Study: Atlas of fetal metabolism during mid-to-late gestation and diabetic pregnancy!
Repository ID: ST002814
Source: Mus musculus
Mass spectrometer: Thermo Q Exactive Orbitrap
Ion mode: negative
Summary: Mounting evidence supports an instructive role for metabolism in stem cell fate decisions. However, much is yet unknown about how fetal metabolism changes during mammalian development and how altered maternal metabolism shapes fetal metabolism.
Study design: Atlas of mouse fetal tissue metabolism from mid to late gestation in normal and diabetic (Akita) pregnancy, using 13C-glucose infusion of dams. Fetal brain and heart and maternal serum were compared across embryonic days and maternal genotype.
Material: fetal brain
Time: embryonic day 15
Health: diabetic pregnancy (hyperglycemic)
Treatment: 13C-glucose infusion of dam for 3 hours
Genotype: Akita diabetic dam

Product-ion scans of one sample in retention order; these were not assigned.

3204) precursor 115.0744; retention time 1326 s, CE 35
71.012[999]
115.075[743]
71.048[219]
74.992[152]
68.994[98]
59.012[92]
98.022[88]
90.047[79]
87.055[70]

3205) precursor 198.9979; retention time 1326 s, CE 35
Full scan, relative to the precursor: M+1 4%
128.995[999]
68.994[230]
58.992[224]
154.958[189]
146.986[148]
78.957[64]
176.940[35]
130.991[30]

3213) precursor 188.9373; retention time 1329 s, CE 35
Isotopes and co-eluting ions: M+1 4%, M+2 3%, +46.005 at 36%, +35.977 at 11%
188.937[999]
56.994[669]
148.960[370]
114.963[130]
59.983[100]
74.992[55]
168.160[52]
118.891[45]

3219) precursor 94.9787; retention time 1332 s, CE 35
76.968[999]
94.979[806]

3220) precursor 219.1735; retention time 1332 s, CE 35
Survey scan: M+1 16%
219.173[999]
219.138[13]
219.081[11]
219.254[9]
219.220[7]

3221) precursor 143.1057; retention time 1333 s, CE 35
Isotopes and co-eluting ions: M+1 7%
143.106[999]
76.989[339]
99.924[127]
99.043[79]
78.998[45]
54.062[30]

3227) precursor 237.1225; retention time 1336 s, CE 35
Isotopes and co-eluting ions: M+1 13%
237.123[999]
166.052[155]
193.133[142]
59.012[25]
186.130[19]
157.799[18]
159.948[18]
67.007[16]
85.996[16]
61.027[16]

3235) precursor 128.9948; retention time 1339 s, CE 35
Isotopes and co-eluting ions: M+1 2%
128.995[999]
58.992[721]
68.994[688]
85.028[130]
104.054[47]
58.028[41]
59.891[37]
75.965[37]

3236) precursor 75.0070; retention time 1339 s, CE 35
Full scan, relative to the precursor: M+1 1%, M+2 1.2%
75.007[999]
68.220[24]
58.598[23]
56.000[20]

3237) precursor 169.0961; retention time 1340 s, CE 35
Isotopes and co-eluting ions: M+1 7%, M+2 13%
169.096[999]
125.095[138]
150.936[99]
94.991[91]
90.973[54]

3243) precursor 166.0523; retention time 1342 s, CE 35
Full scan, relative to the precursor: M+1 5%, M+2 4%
166.052[999]
79.955[379]
68.994[80]
80.963[34]
122.965[33]
140.976[19]

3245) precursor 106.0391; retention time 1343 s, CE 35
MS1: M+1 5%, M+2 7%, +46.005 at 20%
106.039[999]
87.924[215]
64.018[206]
65.013[165]
86.092[89]

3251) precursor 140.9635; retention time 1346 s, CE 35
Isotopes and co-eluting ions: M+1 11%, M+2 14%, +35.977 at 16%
74.992[999]
75.993[64]
56.994[38]
140.964[34]

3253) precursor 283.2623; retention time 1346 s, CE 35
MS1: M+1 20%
283.262[999]
166.052[133]
256.921[31]
150.912[29]
121.044[27]

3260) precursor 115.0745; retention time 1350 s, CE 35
71.012[999]
115.074[632]
74.992[263]
71.048[209]
68.994[145]
59.012[65]
52.905[61]
94.977[60]

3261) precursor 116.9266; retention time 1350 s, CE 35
116.927[999]
60.991[413]
73.028[238]
99.924[216]
72.968[173]
59.012[40]
99.007[40]
74.992[34]
68.976[19]
71.990[19]

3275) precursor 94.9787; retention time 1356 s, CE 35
76.968[999]
94.979[865]

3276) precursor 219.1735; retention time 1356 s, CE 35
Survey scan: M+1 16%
219.174[999]
200.901[5]

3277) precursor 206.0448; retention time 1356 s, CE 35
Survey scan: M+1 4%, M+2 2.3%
166.052[999]
74.992[126]
79.956[78]
188.938[68]
56.994[65]
140.964[49]
162.958[42]
158.974[32]

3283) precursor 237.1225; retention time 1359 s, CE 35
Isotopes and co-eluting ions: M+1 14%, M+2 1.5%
237.122[999]
166.052[261]
193.132[156]
78.957[31]
218.905[30]
214.039[28]
120.067[26]
100.117[25]
78.871[24]

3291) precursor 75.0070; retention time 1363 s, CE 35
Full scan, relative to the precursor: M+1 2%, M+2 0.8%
75.007[999]
72.991[37]
52.771[19]
52.547[19]
61.600[18]
57.946[16]
52.984[16]
53.890[16]

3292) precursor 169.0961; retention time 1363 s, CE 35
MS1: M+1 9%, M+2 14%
169.096[999]
125.096[195]
142.122[172]
160.122[81]

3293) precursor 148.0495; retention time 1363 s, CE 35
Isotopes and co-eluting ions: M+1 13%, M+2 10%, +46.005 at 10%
74.992[999]
88.225[334]
131.090[287]
122.563[287]
91.760[280]
81.356[277]
59.928[273]
61.316[259]

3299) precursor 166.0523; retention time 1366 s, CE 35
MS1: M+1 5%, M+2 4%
166.052[999]
79.955[351]
68.994[56]
122.965[29]
80.963[28]
140.976[18]

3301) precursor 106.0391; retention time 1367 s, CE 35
106.039[999]
65.013[280]
87.923[271]
103.918[136]
64.018[95]

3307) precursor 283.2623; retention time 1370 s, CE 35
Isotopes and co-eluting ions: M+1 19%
283.262[999]
166.052[7]

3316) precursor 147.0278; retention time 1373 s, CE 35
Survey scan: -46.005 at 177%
147.027[999]
129.018[623]
87.007[608]
56.015[505]
85.028[489]
116.058[437]

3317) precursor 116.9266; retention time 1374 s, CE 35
116.926[999]
60.991[241]
99.924[189]
73.028[134]
72.968[87]
98.926[16]
99.007[13]
57.974[13]
93.083[13]

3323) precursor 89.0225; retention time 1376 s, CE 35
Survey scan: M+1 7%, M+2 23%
89.023[999]
71.012[36]
59.012[35]

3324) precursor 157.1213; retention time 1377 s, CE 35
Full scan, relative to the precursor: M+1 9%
157.121[999]
90.969[364]
113.059[78]
74.992[41]
134.971[35]

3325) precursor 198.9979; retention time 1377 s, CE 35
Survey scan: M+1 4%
128.995[999]
68.994[278]
58.992[182]
146.986[140]
154.958[47]

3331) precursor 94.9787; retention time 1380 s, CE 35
76.968[999]
94.979[639]

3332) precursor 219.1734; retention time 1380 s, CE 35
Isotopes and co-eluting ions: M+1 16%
219.173[999]
133.064[25]
147.079[11]
161.095[6]

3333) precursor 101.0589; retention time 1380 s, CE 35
56.994[999]
101.059[791]
60.991[564]
99.041[46]
61.987[40]

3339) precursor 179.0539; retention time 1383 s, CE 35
87.007[999]
179.054[916]
134.971[651]
94.991[604]
101.023[482]
148.845[456]
110.096[447]
152.986[440]
141.096[436]

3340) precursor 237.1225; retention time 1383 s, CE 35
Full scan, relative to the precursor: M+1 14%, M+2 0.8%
237.122[999]
166.052[183]
193.133[167]
61.987[50]
76.968[13]
208.092[11]

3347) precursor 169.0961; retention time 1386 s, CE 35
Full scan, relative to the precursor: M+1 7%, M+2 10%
169.096[999]
71.012[90]
125.095[82]
142.122[55]
126.090[41]
82.028[39]
160.048[32]
75.085[31]
66.888[30]

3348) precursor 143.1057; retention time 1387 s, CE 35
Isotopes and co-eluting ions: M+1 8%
143.106[999]
99.924[109]
99.043[73]
78.998[42]

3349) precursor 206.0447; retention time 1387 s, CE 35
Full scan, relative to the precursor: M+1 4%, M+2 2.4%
166.052[999]
79.955[89]
188.937[39]

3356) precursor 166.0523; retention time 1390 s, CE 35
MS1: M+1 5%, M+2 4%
166.052[999]
79.955[347]
68.994[59]
80.963[29]

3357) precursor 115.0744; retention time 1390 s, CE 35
71.012[999]
115.075[754]
71.048[136]
68.994[100]
59.012[88]
97.027[65]
72.015[61]

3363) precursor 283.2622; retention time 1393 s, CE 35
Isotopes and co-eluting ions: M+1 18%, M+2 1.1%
283.262[999]
166.052[11]
164.101[9]
82.942[8]
99.878[7]

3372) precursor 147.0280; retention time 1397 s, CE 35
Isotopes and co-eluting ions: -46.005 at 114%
147.028[999]
61.987[688]
85.028[601]
109.132[485]
87.007[476]
106.942[429]

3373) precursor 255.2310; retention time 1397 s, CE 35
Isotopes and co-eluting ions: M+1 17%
255.231[999]
236.907[24]
80.914[11]
166.052[10]
133.131[9]
139.100[8]
56.902[6]

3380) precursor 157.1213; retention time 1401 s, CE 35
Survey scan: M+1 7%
157.121[999]
113.059[88]
90.969[46]
95.048[20]
130.082[16]
128.010[16]

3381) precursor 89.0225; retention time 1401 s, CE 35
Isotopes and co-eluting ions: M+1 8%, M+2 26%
89.023[999]
73.010[66]
71.012[42]
59.012[41]
74.989[28]
60.978[25]
79.096[23]

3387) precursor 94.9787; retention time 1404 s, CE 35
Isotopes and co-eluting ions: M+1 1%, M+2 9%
76.968[999]
94.979[609]

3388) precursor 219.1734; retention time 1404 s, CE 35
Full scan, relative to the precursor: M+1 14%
219.173[999]
133.064[7]

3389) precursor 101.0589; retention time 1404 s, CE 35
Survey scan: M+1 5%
101.059[999]
56.994[768]
60.991[496]
61.987[25]

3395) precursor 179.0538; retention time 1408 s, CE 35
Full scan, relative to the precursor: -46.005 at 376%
87.007[999]
161.044[652]
117.017[595]
179.053[583]
113.067[468]

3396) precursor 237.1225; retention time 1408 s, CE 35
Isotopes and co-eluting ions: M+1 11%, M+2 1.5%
237.123[999]
166.052[276]
193.133[141]
153.179[13]
61.987[11]
59.012[9]
52.912[9]
93.924[9]

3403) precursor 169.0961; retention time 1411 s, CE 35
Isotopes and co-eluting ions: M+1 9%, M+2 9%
169.096[999]
71.012[61]
125.095[56]
146.153[30]
101.958[28]
68.012[26]
51.020[23]

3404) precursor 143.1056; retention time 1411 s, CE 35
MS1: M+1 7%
143.106[999]
99.043[93]
78.998[52]
138.906[32]
63.891[27]

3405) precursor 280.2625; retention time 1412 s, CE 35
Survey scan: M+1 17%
280.262[999]
58.028[849]
250.059[220]
91.244[200]
186.266[168]
64.658[165]
102.554[150]

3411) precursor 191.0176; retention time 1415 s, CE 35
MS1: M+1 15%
87.007[999]
111.007[536]
166.053[300]
85.028[250]
57.033[161]
158.071[153]
56.040[111]

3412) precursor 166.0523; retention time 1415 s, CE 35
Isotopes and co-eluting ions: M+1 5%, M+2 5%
166.052[999]
79.955[350]
68.994[49]
80.963[28]

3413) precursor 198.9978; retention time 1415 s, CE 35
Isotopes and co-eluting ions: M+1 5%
128.995[999]
68.994[280]
58.992[216]
146.986[155]
180.941[36]

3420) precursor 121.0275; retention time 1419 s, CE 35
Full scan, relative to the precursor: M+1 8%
121.027[999]
94.991[724]
93.033[117]
117.999[53]

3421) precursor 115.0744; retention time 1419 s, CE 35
115.074[999]
71.012[945]
71.048[167]
68.994[135]
87.122[53]
54.019[51]
54.079[47]

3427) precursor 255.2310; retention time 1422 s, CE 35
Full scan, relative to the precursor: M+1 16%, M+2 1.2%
255.231[999]
236.906[11]
166.052[10]
242.009[8]

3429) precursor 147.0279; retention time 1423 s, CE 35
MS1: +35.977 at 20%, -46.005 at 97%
147.027[999]
103.028[540]
61.017[461]

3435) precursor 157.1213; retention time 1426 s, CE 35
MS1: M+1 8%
157.121[999]
113.059[90]
119.107[17]

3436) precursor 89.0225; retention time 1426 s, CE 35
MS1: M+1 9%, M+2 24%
89.023[999]
73.010[44]
59.012[29]
